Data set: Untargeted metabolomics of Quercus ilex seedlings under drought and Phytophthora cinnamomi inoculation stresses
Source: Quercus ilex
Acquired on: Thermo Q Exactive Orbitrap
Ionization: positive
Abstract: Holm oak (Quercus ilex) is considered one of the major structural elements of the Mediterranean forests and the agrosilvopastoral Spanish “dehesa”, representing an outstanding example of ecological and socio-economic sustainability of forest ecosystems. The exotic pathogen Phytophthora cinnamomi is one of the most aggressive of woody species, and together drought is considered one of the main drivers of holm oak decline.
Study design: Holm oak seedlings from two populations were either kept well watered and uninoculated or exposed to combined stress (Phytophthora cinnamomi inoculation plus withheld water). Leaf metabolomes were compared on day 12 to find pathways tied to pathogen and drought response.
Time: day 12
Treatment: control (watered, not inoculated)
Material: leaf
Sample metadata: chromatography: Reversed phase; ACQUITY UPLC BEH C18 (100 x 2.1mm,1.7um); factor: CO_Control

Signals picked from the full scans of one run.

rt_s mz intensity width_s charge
334 227.1636 6.5e6 3 1
334 133.1009 5.9e6 3 1
334 153.0907 5.6e6 3 1
334 135.0801 4.8e6 3 1
334 461.1620 4.3e6 3 1
334 311.1161 3.3e6 3 -
334 107.0489 3.0e6 3 -
334 131.0853 2.7e6 3 -
334 95.0853 2.3e6 3 -
334 246.1371 1.8e6 2 2
334 119.0853 1.7e6 4 -
334 125.0958 1.6e6 3 -
334 575.1724 1.5e6 3 1
334 343.1424 1.3e6 3 -
334 111.0802 1.3e6 3 -
334 200.1430 7.8e6 3 1
334 533.2194 3.9e6 3 1
335 487.0838 1.2e7 3 1
335 303.0493 1.0e7 3 1
335 433.1672 9.7e6 3 1
335 517.2246 2.0e6 3 1
335 521.2005 1.9e6 3 1
335 139.1114 1.9e6 4 -
335 501.1358 1.8e6 3 1
335 137.1322 1.6e6 3 -
335 107.0853 1.2e7 4 1
335 585.2741 5.4e6 3 1
335 303.0130 5.4e6 5 1
335 619.2561 2.8e6 3 1
335 93.0697 2.7e6 3 -
335 602.3008 2.1e6 3 1
335 501.1933 1.8e6 4 1
335 301.0338 1.7e6 3 1
335 253.1404 1.5e6 3 -
335 225.1481 1.0e7 6 1
335 247.1300 6.6e6 3 1
335 255.0898 3.3e6 3 1
335 437.1410 6.7e6 3 1
335 609.2296 1.9e6 3 1
335 293.1014 1.7e6 4 -
